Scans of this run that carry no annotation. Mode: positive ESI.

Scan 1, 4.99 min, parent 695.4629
strong (over 20%) | 580.539, 695.467
weak (up to 20%) | 678.520

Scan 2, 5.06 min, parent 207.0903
strong (over 20%) | 149.057, 150.027, 165.972, 207.092
weak (up to 20%) | 59.068, 80.951, 106.962, 119.076, 122.093, 146.915, 147.045, 151.027, 162.134, 165.069, 165.963, 189.143

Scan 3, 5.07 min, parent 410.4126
strong (over 20%) | 59.063, 132.139, 149.022, 150.027, 151.031, 393.295, 410.407
weak (up to 20%) | 72.086, 113.138, 131.081, 132.111, 151.024, 167.033, 168.032, 168.040, 169.036, 261.134, 280.164, 281.160, 281.190, 349.912, 349.982, 351.340, 352.359, 375.302, 392.286, 393.167, 393.344

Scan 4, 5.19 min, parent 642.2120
strong (over 20%) | 355.070, 371.104, 593.158, 642.211
weak (up to 20%) | 221.081, 223.064, 237.079, 266.999, 281.051, 297.084, 341.019, 429.089, 445.121, 577.126, 607.172, 625.410

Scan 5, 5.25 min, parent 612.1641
strong (over 20%) | 223.064, 281.052, 297.083, 355.071, 595.139, 612.166
weak (up to 20%) | 207.031, 265.018, 266.999, 299.061, 371.103, 373.082

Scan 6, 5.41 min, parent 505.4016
strong (over 20%) | 505.403
weak (up to 20%) | 59.063, 88.109, 115.083, 149.023, 150.024, 227.089, 280.167, 487.040

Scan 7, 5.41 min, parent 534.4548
strong (over 20%) | 88.113, 534.456
weak (up to 20%) | 102.132, 111.038, 144.102, 144.114, 211.128, 229.155, 239.131, 307.119, 339.180, 383.067, 397.034, 414.320, 414.338, 419.237, 419.256, 427.092, 439.120, 474.945, 475.294, 507.359, 517.241, 517.335, 517.361

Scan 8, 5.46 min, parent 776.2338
strong (over 20%) | 355.071, 371.102, 429.089, 445.121, 503.108, 741.197, 776.234
weak (up to 20%) | 147.065, 207.032, 221.083, 223.063, 266.999, 281.051, 297.082, 341.018, 389.113, 415.038, 519.139, 725.164

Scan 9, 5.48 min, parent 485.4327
strong (over 20%) | 59.063, 485.432
weak (up to 20%) | 256.260, 267.276, 467.471, 468.364

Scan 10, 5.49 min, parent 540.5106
strong (over 20%) | 540.513
weak (up to 20%) | 59.062, 60.064, 62.980, 88.112, 105.027, 191.099, 209.118, 253.113, 262.113, 464.451, 480.267, 496.297, 496.338, 522.133, 523.399, 523.429

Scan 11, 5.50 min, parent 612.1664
strong (over 20%) | 281.051, 297.082, 355.071, 595.139, 612.168
weak (up to 20%) | 73.049, 190.999, 207.031, 223.064, 267.001, 268.981, 299.060, 341.022, 371.099, 373.080, 373.095, 400.983, 475.005, 487.059, 487.087, 489.058, 551.892

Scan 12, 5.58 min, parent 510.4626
strong (over 20%) | 510.464
weak (up to 20%) | 59.063, 88.112, 104.105, 119.031, 120.040, 184.073, 223.100, 279.156, 329.163, 452.215, 452.380, 452.428, 469.305, 469.327, 469.348, 475.437, 492.341, 493.391

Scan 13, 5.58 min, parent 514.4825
strong (over 20%) | 88.113, 514.485
weak (up to 20%) | 57.069, 59.062, 100.124, 113.058, 171.027, 219.167, 235.130, 307.251, 413.266, 479.375, 496.292, 497.380

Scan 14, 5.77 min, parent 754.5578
strong (over 20%) | 754.561
weak (up to 20%) | 59.063, 74.102, 88.109, 101.108, 102.124, 102.131, 133.095, 295.221, 414.253, 414.277, 476.396, 579.530, 630.826, 632.826, 633.384, 694.281, 694.643, 719.444, 739.595, 746.026

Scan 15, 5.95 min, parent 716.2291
strong (over 20%) | 355.072, 371.103, 429.090, 445.123, 716.231
weak (up to 20%) | 147.067, 207.033, 221.085, 223.063, 237.079, 266.997, 281.049, 297.083, 341.017, 415.044, 503.111, 519.147, 651.143, 667.183, 681.195

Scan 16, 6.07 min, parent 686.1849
strong (over 20%) | 355.069, 371.102, 686.183
weak (up to 20%) | 149.022, 167.032, 205.085, 207.032, 223.063, 267.000, 279.158, 281.051, 297.082, 341.022, 373.075, 391.284, 429.087, 445.122, 447.097, 669.156

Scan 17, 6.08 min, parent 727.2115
strong (over 20%) | 449.364, 727.213
weak (up to 20%) | 59.063, 119.084, 120.089, 326.975, 335.112, 336.132, 500.105, 518.867, 562.916, 604.893, 646.916, 648.982, 649.275, 664.802, 664.984, 666.812, 667.202, 667.244, 667.290, 667.402, 681.467, 682.466, 682.489, 709.266

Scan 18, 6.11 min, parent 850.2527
strong (over 20%) | 355.071, 371.102, 429.090, 445.121, 815.217, 850.253
weak (up to 20%) | 207.032, 221.085, 223.063, 266.999, 281.052, 297.082, 341.018, 389.112, 415.038, 463.131, 503.108, 519.141, 577.126, 593.160, 799.186

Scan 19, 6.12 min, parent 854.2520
strong (over 20%) | 854.250
weak (up to 20%) | 223.064, 281.052, 282.053, 283.050, 341.017, 343.017, 355.071, 356.072, 357.069, 358.068, 359.066, 371.102, 372.103, 373.099, 374.100, 375.098, 429.090, 430.090, 431.089, 432.087, 433.087, 445.119, 446.121, 447.119, 448.120, 449.117, 819.210

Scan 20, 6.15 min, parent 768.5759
strong (over 20%) | 739.577, 768.571
weak (up to 20%) | 88.112, 556.501, 556.529, 573.410, 579.515, 579.537, 680.470, 680.502, 681.473, 715.545, 737.096, 740.571, 748.208, 751.555

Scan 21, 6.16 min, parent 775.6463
strong (over 20%) | 184.073, 717.592
weak (up to 20%) | 775.647

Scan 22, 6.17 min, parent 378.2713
strong (over 20%) | 369.269, 378.275
weak (up to 20%) | 83.084, 86.100, 98.980, 100.112, 118.919, 136.932, 162.946, 184.075, 222.024, 240.039, 246.137, 264.271, 264.283, 297.017, 343.233, 369.764

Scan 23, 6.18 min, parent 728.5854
strong (over 20%) | 184.073, 680.503, 717.592, 728.578
weak (up to 20%) | 556.508, 718.603

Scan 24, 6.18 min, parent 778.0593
strong (over 20%) | 719.597, 739.573, 748.064, 778.066
weak (up to 20%) | 184.074, 185.075, 458.244, 517.308, 556.513, 557.520, 680.508, 681.506, 718.515, 718.586, 718.616, 720.616, 740.580, 747.556, 756.499

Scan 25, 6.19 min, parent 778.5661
strong (over 20%) | 720.606, 778.575
weak (up to 20%) | 184.072, 185.074, 186.078, 480.793, 557.513, 680.505, 681.520, 697.462, 718.591, 719.024, 719.599, 729.569, 739.553, 739.576, 740.586, 741.591, 747.552, 748.076, 748.554

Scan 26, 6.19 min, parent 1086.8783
strong (over 20%) | 717.592, 739.569, 1086.871
weak (up to 20%) | 184.074, 556.508, 680.501, 718.566, 718.602, 728.579, 740.573, 740.627

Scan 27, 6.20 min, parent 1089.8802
strong (over 20%) | 739.571, 1089.886
weak (up to 20%) | 556.515, 664.535, 680.504, 722.606, 723.598, 740.582, 741.563

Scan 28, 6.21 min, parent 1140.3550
strong (over 20%) | 739.574
weak (up to 20%) | 556.500, 680.485, 680.509, 680.544, 681.490, 740.564, 740.601, 755.538, 1109.330

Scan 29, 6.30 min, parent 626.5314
strong (over 20%) | 277.217, 295.227, 309.244, 327.254, 609.512, 626.537
weak (up to 20%) | 165.127, 185.120, 197.153, 217.145, 259.205, 291.236, 591.500

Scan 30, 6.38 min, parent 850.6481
strong (over 20%) | 790.502, 850.660
weak (up to 20%) | 579.531, 579.551, 789.496

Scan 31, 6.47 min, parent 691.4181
strong (over 20%) | 301.141, 413.267, 691.419

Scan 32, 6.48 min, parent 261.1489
strong (over 20%) | 98.976, 99.976, 140.001, 141.009, 159.030, 160.037, 184.103, 201.061, 243.037, 261.146
weak (up to 20%) | 219.100, 226.146

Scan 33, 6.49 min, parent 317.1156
strong (over 20%) | 317.120
weak (up to 20%) | 98.975, 102.123, 126.128, 256.966, 258.242, 281.171, 282.253, 298.910

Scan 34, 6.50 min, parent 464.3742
strong (over 20%) | 74.097, 464.378
weak (up to 20%) | 88.114, 149.020, 165.041, 207.028, 223.071, 343.017, 436.453, 447.126, 447.378

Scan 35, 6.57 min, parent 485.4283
strong (over 20%) | 59.062, 485.432
weak (up to 20%) | 71.062, 88.113, 198.072, 207.092, 212.128, 224.939, 255.133, 256.259, 256.278, 276.929, 301.141, 302.148, 327.292, 383.139, 383.327, 384.335, 398.326, 425.026, 425.162, 444.317, 450.443, 467.212, 468.364, 468.407, 468.458, 483.889

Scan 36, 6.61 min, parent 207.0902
strong (over 20%) | 148.112, 150.025, 151.030, 163.075, 165.961, 189.088
weak (up to 20%) | 73.064, 119.039, 124.937, 149.021, 166.099, 172.016, 172.114, 190.118, 191.098

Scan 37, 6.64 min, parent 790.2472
strong (over 20%) | 355.069, 790.254
weak (up to 20%) | 73.050, 221.081, 237.078, 281.056, 297.099, 341.003, 341.022, 371.087, 371.109, 415.033, 429.084, 429.103, 445.109, 445.126, 503.107, 519.146, 605.555, 727.504, 730.421, 741.147, 741.205, 755.206, 755.246

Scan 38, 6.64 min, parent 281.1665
strong (over 20%) | 149.023, 150.026, 151.027
weak (up to 20%) | 121.027, 122.031, 123.033, 205.084, 206.088, 207.090, 281.164

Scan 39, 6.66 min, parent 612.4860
strong (over 20%) | 549.449, 567.472, 612.487
weak (up to 20%) | 57.074, 139.037, 139.042, 183.136, 195.099, 213.110, 223.095, 251.092, 269.113, 279.158, 279.171, 284.259, 487.056, 500.245, 533.446, 549.474, 556.327, 577.426, 595.450, 595.483, 595.503

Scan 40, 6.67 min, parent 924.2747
strong (over 20%) | 355.070, 371.101, 429.089, 445.121, 889.235, 924.271
weak (up to 20%) | 207.031, 221.084, 223.063, 266.998, 281.051, 295.103, 297.082, 341.017, 415.038, 463.132, 503.107, 519.138, 577.125, 593.157, 651.146, 667.179, 873.202, 921.319

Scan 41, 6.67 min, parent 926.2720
strong (over 20%) | 891.233, 926.270
weak (up to 20%) | 223.063, 266.998, 281.050, 282.051, 283.048, 297.082, 341.017, 342.018, 343.016, 355.071, 356.071, 357.068, 371.102, 372.102, 373.100, 429.089, 430.090, 431.087, 445.120, 446.120, 447.119, 503.106, 505.105, 519.138, 521.139, 653.147

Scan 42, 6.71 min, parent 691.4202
strong (over 20%) | 301.141, 413.267, 691.419

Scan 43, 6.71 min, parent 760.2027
strong (over 20%) | 355.071, 371.102, 760.203
weak (up to 20%) | 184.074, 207.030, 223.061, 267.001, 281.052, 297.077, 341.019, 373.087, 429.093, 445.120, 447.103, 757.769

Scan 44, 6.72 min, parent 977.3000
strong (over 20%) | 977.298
weak (up to 20%) | 59.062, 71.061, 347.238, 699.472, 707.168, 813.443, 857.121, 914.399, 917.197, 917.402, 917.453, 917.500, 933.510, 947.427

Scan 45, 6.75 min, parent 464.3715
strong (over 20%) | 74.097, 464.377
weak (up to 20%) | 149.023, 165.039, 171.139, 223.067, 341.021, 343.017, 354.393, 417.331, 431.100, 435.342, 436.435, 436.465, 446.280, 447.105, 447.125, 447.333

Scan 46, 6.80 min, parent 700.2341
strong (over 20%) | 580.535, 602.523, 700.226
weak (up to 20%) | 254.263, 281.047, 297.081, 341.027, 355.067, 371.100, 371.116, 427.299, 429.092, 441.321, 445.128, 537.491, 551.510, 583.547, 601.520

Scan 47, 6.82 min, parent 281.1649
strong (over 20%) | 149.023, 150.026, 151.028, 207.091, 281.166
weak (up to 20%) | 121.029, 122.032, 123.034, 205.084, 206.089

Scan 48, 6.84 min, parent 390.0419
strong (over 20%) | 88.117, 149.025, 337.285, 349.056, 355.068, 355.249
weak (up to 20%) | 59.058, 69.073, 102.126, 111.086, 111.095, 121.103, 127.112, 167.025, 230.112, 267.972, 281.247, 327.888, 373.190, 373.298, 373.314

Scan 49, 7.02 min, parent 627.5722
strong (over 20%) | 627.565
weak (up to 20%) | 59.063, 197.156, 219.169, 237.107, 277.215, 278.226, 295.225, 296.229, 301.146, 309.241, 310.244, 327.257, 328.254, 365.113, 413.274, 414.274, 459.139, 461.765, 515.212, 515.246, 536.538, 568.402, 571.282, 583.867, 592.429, 610.478, 610.519

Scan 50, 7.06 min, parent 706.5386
strong (over 20%) | 565.526, 706.547
weak (up to 20%) | 574.515, 653.468, 671.409, 689.471

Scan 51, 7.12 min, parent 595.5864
strong (over 20%) | 264.272, 577.522, 578.544, 595.590
weak (up to 20%) | 59.061, 59.067, 317.119, 578.481

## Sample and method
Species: Homo sapiens
Sample: method: reversed-phase LC-MS positive mode QTOF; run type: standard; material: lipid standards
Data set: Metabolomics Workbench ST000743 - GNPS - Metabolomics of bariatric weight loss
